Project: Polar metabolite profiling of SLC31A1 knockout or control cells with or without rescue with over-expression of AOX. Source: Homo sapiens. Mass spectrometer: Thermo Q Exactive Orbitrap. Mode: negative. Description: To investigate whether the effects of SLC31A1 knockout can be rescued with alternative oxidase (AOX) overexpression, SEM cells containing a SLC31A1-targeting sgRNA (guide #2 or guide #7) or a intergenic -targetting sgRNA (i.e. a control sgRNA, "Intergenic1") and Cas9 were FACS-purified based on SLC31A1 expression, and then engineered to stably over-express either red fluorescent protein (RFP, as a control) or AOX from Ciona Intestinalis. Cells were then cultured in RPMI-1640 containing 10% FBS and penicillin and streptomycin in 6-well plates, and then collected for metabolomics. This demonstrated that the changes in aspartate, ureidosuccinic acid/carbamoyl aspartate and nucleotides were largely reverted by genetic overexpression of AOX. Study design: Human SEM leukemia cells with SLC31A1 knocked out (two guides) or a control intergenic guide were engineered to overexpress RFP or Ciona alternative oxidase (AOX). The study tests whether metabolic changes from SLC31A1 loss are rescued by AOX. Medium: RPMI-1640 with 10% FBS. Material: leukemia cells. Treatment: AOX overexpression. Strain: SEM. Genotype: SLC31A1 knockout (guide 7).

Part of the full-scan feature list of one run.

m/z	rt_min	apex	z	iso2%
319.080	8.75	3.5e5	-	-
233.031	8.75	3.3e5	-	-
523.074	8.75	3.3e5	-	-
345.083	8.75	2.8e5	-	-
428.096	8.75	2.5e5	-	-
126.003	8.77	7.0e5	-	-
271.004	8.77	3.8e5	-	-
342.077	8.77	3.1e5	-	-
417.069	8.77	2.2e5	-	-
321.082	8.77	2.2e5	-	-
176.020	8.80	1.1e6	-	-
102.020	8.80	5.7e5	-	-
456.087	8.80	5.4e5	-	-
393.014	8.80	4.4e5	-	-
302.035	8.80	4.2e5	-	-
266.060	8.80	3.8e5	-	-
619.100	8.80	3.2e5	-	-
365.037	8.82	7.0e5	-	-
332.076	8.82	5.8e5	-	-
440.105	8.82	5.7e5	-	-
152.989	8.82	5.3e5	-	-
361.048	8.82	5.3e5	-	-
322.022	8.82	5.0e5	1	-
350.050	8.82	3.8e5	-	-
618.102	8.82	2.9e5	-	-
349.043	8.82	2.8e5	-	-
285.025	8.82	2.5e5	-	-
351.022	8.84	1.8e5	-	-
211.002	8.85	1.6e6	-	-
83.014	8.85	1.5e6	-	-
375.003	8.85	7.9e5	-	-
523.092	8.85	4.3e5	-	-
311.062	8.85	3.6e5	-	-
571.000	8.85	3.2e5	-	-
471.071	8.85	3.1e5	-	-
496.094	8.85	2.8e5	-	-
264.073	8.87	1.2e6	-	-
175.270	8.87	1.0e6	-	-
257.982	8.87	7.9e5	-	-
73.029	8.87	7.2e5	-	-
131.035	8.90	1.2e6	-	-
253.002	8.90	1.0e6	1	-
229.977	8.90	7.0e5	-	-
175.316	8.90	7.0e5	-	-
347.061	8.90	5.7e5	-	-
363.038	8.90	4.6e5	-	-
353.994	8.90	4.0e5	-	-
365.052	8.90	3.5e5	-	-
376.007	8.90	3.4e5	-	-
524.094	8.92	9.0e4	-	-
88.012	8.92	4.8e5	-	-
263.041	8.92	4.5e5	-	-
458.039	8.92	3.5e5	-	-
450.088	8.92	2.8e5	-	-
366.040	8.92	2.7e5	-	-
389.073	8.92	2.4e5	-	-
389.013	8.95	5.9e5	-	-
572.001	8.95	2.9e5	-	-
467.115	8.95	2.8e5	-	-
310.078	8.97	1.2e5	-	-
549.059	8.97	8.8e4	-	-
157.014	8.97	8.8e5	-	-
272.089	8.97	7.1e5	-	-
593.119	8.97	3.0e5	-	-
411.078	8.97	2.4e5	-	-
374.042	9.00	9.5e5	-	-
838.141	9.00	8.7e5	-	-
98.967	9.00	6.2e5	-	-
334.077	9.00	5.1e5	-	-
350.049	9.00	4.3e5	-	-
662.105	9.00	3.6e5	-	-
265.020	9.00	3.3e5	-	-
311.062	9.00	3.0e5	-	-
437.021	9.00	2.8e5	-	-
349.079	9.00	2.7e5	-	-
445.078	9.00	2.4e5	-	-
451.071	9.00	2.2e5	-	-
450.087	9.00	2.2e5	-	-
423.079	9.02	9.1e5	1	-
146.018	9.02	7.2e5	-	-
226.996	9.02	5.9e5	-	-
176.090	9.02	5.3e5	-	-
291.072	9.02	3.2e5	-	-
175.046	9.04	1.2e6	-	-
441.089	9.04	5.6e5	-	-
379.069	9.04	4.8e5	-	-
248.050	9.04	3.3e5	-	-
390.037	9.04	2.6e5	-	-
349.042	9.04	2.4e5	-	-
663.107	9.06	1.0e5	-	-
131.046	9.07	1.5e6	-	-
154.015	9.07	7.3e5	-	-
573.033	9.07	6.1e5	-	-
301.057	9.07	5.2e5	-	-
251.041	9.07	5.0e5	-	-
425.095	9.07	4.6e5	-	-
507.080	9.07	4.4e5	1	-
395.084	9.07	3.9e5	1	-
337.077	9.07	3.3e5	-	-
350.063	9.07	2.9e5	-	-
